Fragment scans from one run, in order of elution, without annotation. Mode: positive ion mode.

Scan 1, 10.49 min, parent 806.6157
184.0526  1; 496.3241  1; 738.5685  1; 739.5844  1; 803.6219  1; 804.5911  1; 806.6152  100

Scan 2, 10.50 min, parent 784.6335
259.2290  18; 276.2556  100; 277.2597  20; 294.2690  10; 328.3105  16; 329.3136  4; 366.3299  4; 394.3616  6; 406.3606  4; 424.3719  14; 425.3762  3; 586.5562  30; 587.5582  17; 588.5677  9; 604.5659  18; 605.5713  8; 766.6237  9; 767.6265  5

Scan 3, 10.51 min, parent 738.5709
136.0503  2; 150.0672  1; 184.0544  2; 358.3002  21; 359.3032  5; 360.3161  2; 407.2752  3; 408.2839  3; 482.3229  26; 483.3263  9; 484.3247  3; 614.5484  33; 615.5521  15; 616.5562  3; 663.5288  3; 664.5328  3; 665.5308  2; 738.5704  100

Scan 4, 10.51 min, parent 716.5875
150.0358  6; 168.0489  17; 336.3164  100; 337.3208  30; 338.3223  4; 460.3413  19; 461.3450  6; 713.5444  3

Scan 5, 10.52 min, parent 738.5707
136.0488  1; 146.9861  2; 184.0539  2; 206.1349  1; 358.2995  25; 359.3042  8; 360.3098  1; 407.2744  4; 408.2840  4; 482.3232  30; 483.3267  9; 484.3231  1; 614.5499  31; 615.5501  14; 616.5526  2; 663.5201  4; 664.5280  4; 665.5414  2; 735.4919  1; 738.5695  100

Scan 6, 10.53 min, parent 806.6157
165.0681  1; 184.0530  1; 210.1682  1; 358.3033  1; 369.3449  1; 482.3155  1; 499.3389  1; 614.5470  1; 615.5667  1; 626.5583  1; 676.5969  1; 737.5866  1; 738.5712  12; 739.5711  7; 740.5776  3; 803.5189  1; 803.6157  1; 804.6025  1; 804.6903  1; 806.6152  100

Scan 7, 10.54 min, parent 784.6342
111.0905  6; 161.1121  9; 259.2271  19; 276.2559  100; 277.2581  19; 294.2694  8; 328.3103  16; 376.2453  6; 394.3617  9; 403.2774  13; 406.3683  9; 424.3713  12; 476.1809  10; 586.5523  26; 587.5565  12; 588.5720  7; 604.5718  20; 605.5613  11; 667.5969  6; 766.6241  16; 767.6374  6; 781.5076  9; 781.5849  14; 781.6346  10; 782.4771  6; 782.5516  12; 782.5965  10; 782.6564  7

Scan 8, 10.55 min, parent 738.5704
136.0509  2; 146.9863  2; 184.0552  6; 220.1466  2; 315.1836  2; 316.1859  1; 331.1783  2; 333.1980  2; 358.2993  23; 359.3022  6; 360.3076  1; 361.2640  2; 407.2770  2; 408.2886  3; 482.3217  32; 483.3294  8; 484.3262  3; 614.5484  35; 615.5545  16; 616.5568  2; 663.5219  4; 664.5363  4; 665.5428  2; 735.5153  3; 735.5783  3; 736.4913  2; 736.5821  2; 738.5715  100

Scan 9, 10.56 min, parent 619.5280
247.9156  3; 287.9334  5; 289.9295  3; 291.9263  4; 329.9496  3; 331.9416  6; 351.9493  4; 353.9513  4; 363.2781  48; 364.2811  9; 367.2160  3; 393.9645  10; 395.9581  4; 413.9765  4; 415.9678  9; 455.9819  12; 457.9803  4; 475.9889  13; 477.9839  22; 540.0035  55; 541.0079  6; 558.0127  18; 560.5010  7; 561.5071  3; 616.4996  8; 616.5883  4; 617.4791  13; 619.5268  100

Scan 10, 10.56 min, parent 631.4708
84.9991  5; 132.9658  5; 145.0833  4; 149.0192  4; 158.9417  4; 169.0817  3; 179.0467  3; 187.1278  3; 223.0444  4; 237.0936  4; 251.1105  4; 270.1786  3; 325.1971  3; 327.2190  40; 328.2243  7; 342.2746  3; 343.2743  3; 356.1871  4; 371.2208  4; 375.2417  5; 552.4619  3; 560.4984  100; 561.5054  38; 562.5062  9; 627.9662  4; 628.5378  14; 629.4772  18; 629.5491  15

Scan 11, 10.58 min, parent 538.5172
252.2546  12; 264.2550  100; 265.2585  24; 282.2665  18

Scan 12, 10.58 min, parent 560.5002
123.0930  1; 165.0690  1; 197.0553  1; 209.1010  2; 262.2430  1; 263.1473  1; 302.2745  2; 303.1812  15; 304.1853  4; 310.3049  1; 503.2790  1; 512.8541  1; 557.2496  1; 557.4467  3; 557.4859  2; 558.4384  1; 558.5211  4; 560.4998  100

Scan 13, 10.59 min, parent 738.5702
121.0746  3; 147.0938  3; 148.0996  3; 184.0541  12; 277.1240  2; 315.1811  6; 331.1814  5; 333.1953  11; 358.2565  3; 358.2989  16; 359.3025  7; 360.3222  3; 361.2652  6; 376.2869  2; 407.2712  4; 482.3179  22; 483.3265  7; 484.3328  3; 540.4899  3; 614.5500  33; 615.5513  21; 616.5556  4; 663.5266  4; 665.5296  4; 735.5101  7; 736.5170  8; 736.6119  4; 738.5692  100

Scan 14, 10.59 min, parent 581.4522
107.0599  5; 109.0747  6; 133.0746  8; 145.0783  6; 196.0795  9; 235.1127  6; 237.0945  6; 264.2557  13; 276.2225  8; 282.2638  7; 283.2704  6; 291.1476  5; 293.1591  6; 296.3202  7; 299.2941  10; 323.1894  16; 325.2019  36; 326.2005  7; 327.2234  11; 537.4747  5; 578.4344  10; 578.5819  11; 578.6511  8; 579.3123  6; 579.3580  8; 579.4387  96; 579.6653  7; 581.4493  100

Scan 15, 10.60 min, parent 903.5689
503.2396  12; 504.2441  4; 521.2502  7; 537.2482  21; 538.2551  33; 539.2585  12; 565.2424  28; 566.2479  12; 581.2754  11; 582.2776  4; 606.2441  6; 607.2553  18; 608.2574  8; 609.2639  4; 624.2568  12; 625.2659  93; 626.2698  42; 627.2725  7; 799.5586  3; 885.5584  23; 886.5640  13; 887.5634  5; 903.5684  100

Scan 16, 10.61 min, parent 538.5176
252.2553  10; 264.2547  100; 265.2584  19; 282.2659  16; 535.4057  4; 536.6115  6

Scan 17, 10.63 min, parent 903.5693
503.2415  13; 504.2427  5; 521.2491  11; 522.2556  4; 537.2474  20; 538.2553  42; 539.2587  14; 565.2433  41; 566.2490  11; 581.2753  12; 582.2781  8; 606.2502  6; 607.2522  21; 608.2621  8; 624.2623  7; 625.2658  100; 626.2695  47; 627.2712  12; 628.2569  5; 799.5579  3; 885.5604  26; 886.5602  19; 887.5671  5; 903.5674  86

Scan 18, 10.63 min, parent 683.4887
138.0296  4; 184.0552  3; 323.2214  3; 339.2132  3; 360.2813  16; 361.2859  4; 362.2911  8; 383.2506  28; 384.2554  5; 399.2440  79; 400.2501  20; 424.2788  26; 425.2815  6; 427.2401  6; 428.2390  3; 445.2534  4; 519.3834  3; 616.5300  29; 617.5287  19; 618.5289  3; 623.4662  6; 624.4687  3; 680.5272  69; 681.2939  3; 681.5327  49; 683.4866  100

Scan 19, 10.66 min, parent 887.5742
531.2385  6; 548.2410  6; 549.2481  15; 550.2545  4; 559.2316  4; 591.2600  55; 592.2631  23; 593.2656  4; 608.2630  24; 609.2705  100; 610.2736  37; 611.2765  7; 869.5635  4; 870.5659  3; 887.5740  67

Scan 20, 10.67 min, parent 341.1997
105.0448  7; 143.0572  6; 149.1130  6; 173.0086  6; 204.0451  6; 205.9938  8; 225.0628  5; 297.3225  6; 339.1800  13; 341.1989  100

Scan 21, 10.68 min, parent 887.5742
531.2374  12; 532.2392  4; 548.2415  4; 549.2471  13; 550.2505  5; 559.2327  8; 560.2348  4; 591.2595  100; 592.2622  40; 593.2650  10; 608.2626  20; 609.2700  72; 610.2742  27; 611.2773  6; 869.5627  11; 870.5652  7; 887.5739  42

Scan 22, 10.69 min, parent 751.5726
93.0410  1; 119.0588  1; 124.9138  1; 128.1201  1; 133.0780  1; 157.0767  1; 173.1099  1; 175.1307  1; 184.0539  1; 203.1622  2; 294.2991  1; 307.2895  1; 308.2934  1; 347.2130  1; 361.2656  10; 362.2673  3; 392.2881  2; 393.2876  1; 411.2613  1; 469.3086  2; 611.5350  1; 612.5391  1; 685.5339  1; 748.5710  1; 749.4633  1; 749.5044  1; 749.5688  2; 751.5723  100

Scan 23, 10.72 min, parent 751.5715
81.0413  1; 107.0585  1; 137.1090  1; 147.0905  1; 163.1297  1; 184.0543  1; 201.1417  1; 203.1620  2; 243.1936  1; 294.2991  1; 307.2875  2; 347.1976  1; 361.2652  10; 362.2689  2; 383.3602  1; 392.2843  3; 469.3012  2; 587.4647  1; 597.4528  2; 598.4492  1; 611.5432  1; 667.5290  1; 685.5406  2; 691.5054  1; 709.5229  1; 749.5225  2; 749.5684  2; 751.5724  100

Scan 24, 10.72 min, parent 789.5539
184.0542  2; 189.0718  2; 207.0847  2; 217.0718  1; 233.0650  2; 235.0788  2; 251.0785  2; 261.0601  3; 279.0740  9; 280.0776  2; 297.0865  7; 353.1521  2; 405.2585  1; 505.2778  2; 617.4077  2; 618.4073  4; 674.4573  2; 677.4272  2; 678.4194  2; 729.5328  11; 730.5301  5; 731.5321  2; 785.6525  1; 786.4645  1; 786.5891  19; 786.6653  3; 787.6194  10; 789.5516  100

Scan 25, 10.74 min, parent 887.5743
531.2358  13; 532.2408  4; 548.2399  3; 549.2466  9; 559.2349  9; 560.2384  4; 591.2599  100; 592.2623  48; 593.2637  8; 608.2618  17; 609.2696  50; 610.2730  22; 611.2754  5; 869.5600  10; 870.5690  7; 887.5745  26

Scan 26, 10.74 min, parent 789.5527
158.9437  2; 161.1115  2; 205.0654  2; 207.0876  2; 233.0669  4; 235.0827  4; 235.1155  2; 255.1909  2; 261.0610  2; 269.0855  2; 279.0742  25; 280.0777  9; 297.0844  13; 298.0897  4; 317.1298  2; 353.1502  2; 617.4004  3; 677.4310  5; 678.4340  5; 729.5300  10; 730.5380  5; 731.5430  3; 735.5331  2; 785.5850  3; 786.5246  5; 786.5899  16; 787.5974  12; 789.5544  100

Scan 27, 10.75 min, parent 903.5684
503.2379  14; 521.2525  10; 537.2455  14; 538.2518  37; 539.2591  11; 565.2432  27; 566.2462  11; 567.2471  7; 581.2752  14; 582.2768  7; 587.2654  10; 591.2562  8; 607.2592  19; 608.2571  11; 609.2695  15; 624.2651  16; 625.2663  100; 626.2678  46; 627.2689  11; 628.2382  11; 629.2324  12; 631.2511  25; 832.6350  21; 833.6282  12; 885.5582  30; 886.5630  28; 887.5516  8; 903.5665  89

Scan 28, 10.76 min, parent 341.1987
74.0661  5; 173.1090  5; 339.1811  23; 341.1984  100

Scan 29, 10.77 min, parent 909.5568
537.2234  27; 538.2254  8; 555.2335  21; 556.2419  5; 557.2366  4; 581.2170  17; 582.2158  4; 587.2595  16; 588.2657  9; 599.2265  4; 613.2429  19; 614.2451  9; 628.2428  7; 629.2388  9; 630.2332  7; 631.2515  100; 632.2546  44; 633.2601  13; 906.5749  4; 909.5558  79

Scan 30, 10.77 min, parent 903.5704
521.2474  8; 531.2337  7; 537.2458  21; 538.2554  32; 539.2528  9; 563.2614  8; 565.2432  23; 566.2491  9; 591.2589  75; 592.2613  24; 607.2579  14; 609.2606  13; 623.2867  14; 624.2755  7; 625.2659  84; 626.2689  39; 627.2708  9; 628.2425  14; 629.2372  11; 631.2521  25; 832.6334  17; 869.5608  11; 870.5658  8; 885.5571  27; 886.5689  14; 887.5667  8; 901.5875  18; 903.5696  100

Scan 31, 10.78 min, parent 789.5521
183.0418  2; 187.0576  3; 187.1333  2; 233.0658  9; 251.0776  4; 261.0634  4; 269.0942  2; 279.0730  28; 280.0797  6; 297.0847  23; 298.0912  2; 299.0914  2; 353.1538  8; 354.1546  3; 383.3634  2; 387.2433  2; 391.2785  2; 617.3969  3; 677.4258  4; 678.4167  3; 729.5329  9; 730.5485  3; 731.5024  2; 772.5547  2; 785.6479  2; 786.5864  9; 787.6034  12; 789.5534  100

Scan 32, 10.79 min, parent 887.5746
531.2375  11; 532.2408  4; 548.2416  3; 549.2474  7; 550.2520  3; 559.2331  8; 560.2367  3; 591.2603  100; 592.2632  40; 593.2664  8; 608.2632  14; 609.2708  48; 610.2742  19; 611.2769  4; 869.5629  11; 870.5665  7; 887.5745  28

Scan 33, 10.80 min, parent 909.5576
511.2485  4; 537.2237  24; 538.2287  11; 555.2354  20; 556.2393  8; 581.2162  12; 582.2196  5; 587.2589  12; 588.2681  4; 613.2438  19; 614.2460  6; 628.2444  8; 629.2371  7; 630.2368  6; 631.2529  100; 632.2561  42; 633.2589  10; 909.5559  83

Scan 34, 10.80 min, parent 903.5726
531.2378  9; 532.2423  4; 537.2411  3; 538.2552  5; 559.2328  9; 563.2655  12; 564.2672  5; 565.2468  5; 590.2501  3; 591.2604  100; 592.2624  40; 593.2668  8; 607.2581  4; 609.2671  3; 622.2787  9; 623.2864  29; 624.2874  11; 625.2668  16; 626.2712  6; 631.2540  7; 869.5624  18; 870.5655  9; 871.5698  4; 885.5590  4; 886.5643  3; 901.5901  34; 903.5737  19

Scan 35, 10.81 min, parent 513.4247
102.0646  7; 123.0175  5; 209.0606  4; 223.0753  6; 255.1983  4; 256.2502  20; 274.2650  5; 277.1243  5; 281.1249  5; 283.2527  29; 284.2542  7; 356.3794  39; 357.3862  9; 391.2028  4; 510.4769  5; 513.4238  100

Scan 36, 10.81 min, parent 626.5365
69.0401  2; 84.9993  13; 99.0150  4; 121.0781  3; 135.0926  2; 177.1446  3; 195.1539  2; 209.1716  5; 225.1509  2; 227.1145  2; 248.1112  2; 257.2379  3; 297.1902  6; 299.1899  2; 311.2126  11; 312.2141  3; 337.1932  2; 355.0609  5; 369.2309  4; 370.2816  2; 541.0135  4; 567.4656  2; 623.0291  13; 623.5056  9; 624.0409  4; 624.4207  2; 624.5170  11; 626.5363  100

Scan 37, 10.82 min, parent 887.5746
531.2372  12; 532.2405  5; 548.2411  4; 549.2485  8; 550.2525  3; 559.2332  10; 560.2358  4; 591.2601  100; 592.2631  41; 593.2665  8; 608.2635  14; 609.2706  48; 610.2737  19; 611.2761  4; 869.5634  10; 870.5660  7; 887.5744  25

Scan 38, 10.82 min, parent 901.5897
531.2365  12; 532.2413  4; 559.2306  8; 560.2366  5; 563.2634  14; 564.2656  5; 590.2511  4; 591.2595  100; 592.2623  41; 593.2672  7; 622.2768  10; 623.2875  29; 624.2885  10; 625.2692  8; 869.5620  18; 870.5673  9; 901.5909  27

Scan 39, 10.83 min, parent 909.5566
537.2249  24; 538.2287  9; 555.2357  23; 556.2406  8; 581.2148  15; 582.2194  4; 587.2632  14; 588.2638  6; 609.2375  3; 610.2404  3; 613.2390  19; 614.2464  8; 628.2414  6; 629.2365  8; 630.2415  4; 631.2535  100; 632.2564  42; 633.2587  12; 909.5565  90

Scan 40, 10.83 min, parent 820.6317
128.1228  1; 184.0542  1; 391.3228  1; 496.3284  1; 635.5343  1; 753.5504  1; 759.5408  2; 760.5401  1; 817.6006  2; 818.6220  1; 818.7016  1; 820.6320  100

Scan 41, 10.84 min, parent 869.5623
533.2524  2; 591.2595  53; 592.2617  18; 593.2679  6; 867.7224  2; 869.5639  100

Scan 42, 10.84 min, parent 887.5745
531.2374  11; 532.2405  4; 548.2411  3; 549.2475  8; 559.2332  9; 560.2368  3; 591.2599  100; 592.2630  41; 593.2653  8; 608.2634  14; 609.2704  47; 610.2737  19; 611.2772  3; 869.5629  11; 870.5657  7; 887.5744  26

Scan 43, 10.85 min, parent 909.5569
537.2228  18; 538.2276  7; 555.2354  17; 556.2408  6; 581.2172  13; 582.2154  6; 587.2638  14; 588.2659  6; 613.2396  15; 614.2465  8; 628.2435  4; 629.2362  6; 630.2366  4; 631.2532  100; 632.2565  42; 633.2615  9; 909.5561  88

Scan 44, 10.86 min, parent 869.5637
533.2560  4; 534.2498  2; 591.2595  61; 592.2632  30; 593.2727  17; 594.2797  7; 848.6614  2; 867.6854  3; 869.5625  100

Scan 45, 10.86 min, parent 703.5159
149.1096  1; 161.1088  1; 173.1124  1; 255.1959  1; 322.1504  1; 350.1497  1; 367.1301  2; 385.2296  1; 417.2853  1; 434.2826  1; 444.3053  1; 461.2411  1; 462.2482  1; 462.2793  1; 479.2597  3; 480.2658  1; 591.3832  16; 592.3896  7; 593.3920  2; 700.5482  1; 701.5558  3; 703.5157  100

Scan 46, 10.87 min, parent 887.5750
531.2369  11; 532.2408  4; 549.2485  8; 559.2332  8; 560.2357  4; 591.2604  100; 592.2635  42; 593.2662  8; 608.2635  14; 609.2709  48; 610.2744  19; 611.2770  3; 869.5637  11; 870.5672  7; 887.5745  27

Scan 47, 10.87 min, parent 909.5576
511.2440  3; 537.2242  24; 538.2288  11; 555.2352  21; 556.2393  7; 581.2159  15; 582.2214  6; 587.2618  15; 588.2645  6; 613.2426  18; 614.2427  8; 629.2303  3; 631.2534  100; 632.2565  43; 633.2581  7; 909.5571  95

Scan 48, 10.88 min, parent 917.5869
551.2650  100; 552.2699  50; 553.2740  15; 607.2625  6; 638.2700  5; 639.2833  46; 640.2865  19; 641.2610  7; 830.5760  11; 831.5818  6; 885.5591  4; 917.5842  57

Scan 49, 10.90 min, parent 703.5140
133.0727  1; 147.0933  1; 208.0871  1; 223.0517  1; 237.0924  1; 293.0835  1; 321.1585  1; 350.1456  1; 352.2534  1; 355.1662  1; 384.2097  1; 409.3722  1; 479.2556  2; 480.2690  2; 495.2652  1; 535.3251  1; 551.3278  1; 565.4542  1; 591.3856  13; 592.3872  4; 593.3948  1; 594.3806  1; 607.3782  1; 638.5405  1; 683.5296  1; 700.5615  3; 701.5627  5; 703.5137  100

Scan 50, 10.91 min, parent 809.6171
107.0631  1; 132.0777  1; 147.0945  1; 184.0527  3; 205.1062  1; 242.1968  1; 245.1001  1; 369.3465  1; 383.3585  2; 428.2295  1; 527.3545  2; 555.2308  1; 575.5089  1; 610.5574  1; 729.5344  1; 805.5745  1; 806.5928  1; 806.6749  2; 807.5764  1; 807.6116  2; 807.6776  1; 809.6162  100

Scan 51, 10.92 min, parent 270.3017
80.0281  4; 102.1030  3; 105.0394  4; 159.0988  3; 184.1876  8; 186.2011  40; 187.2051  6; 226.2366  11; 227.2392  6; 254.2330  3; 268.2518  3; 270.3028  100

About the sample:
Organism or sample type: Sarcophyton glaucum
Instrument: maXis
Sample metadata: setting: Turtle Cove; latitude and longitude as deposited: 7.08 N, 134.26 E; method: C18 reverse phase, ESI positive, maXis; strain: S. glaucum clade D; extract: dichloromethane-methanol (1:1); material: soft coral crude extract
Project: Sarcophyton coral samples from Palau
Keywords: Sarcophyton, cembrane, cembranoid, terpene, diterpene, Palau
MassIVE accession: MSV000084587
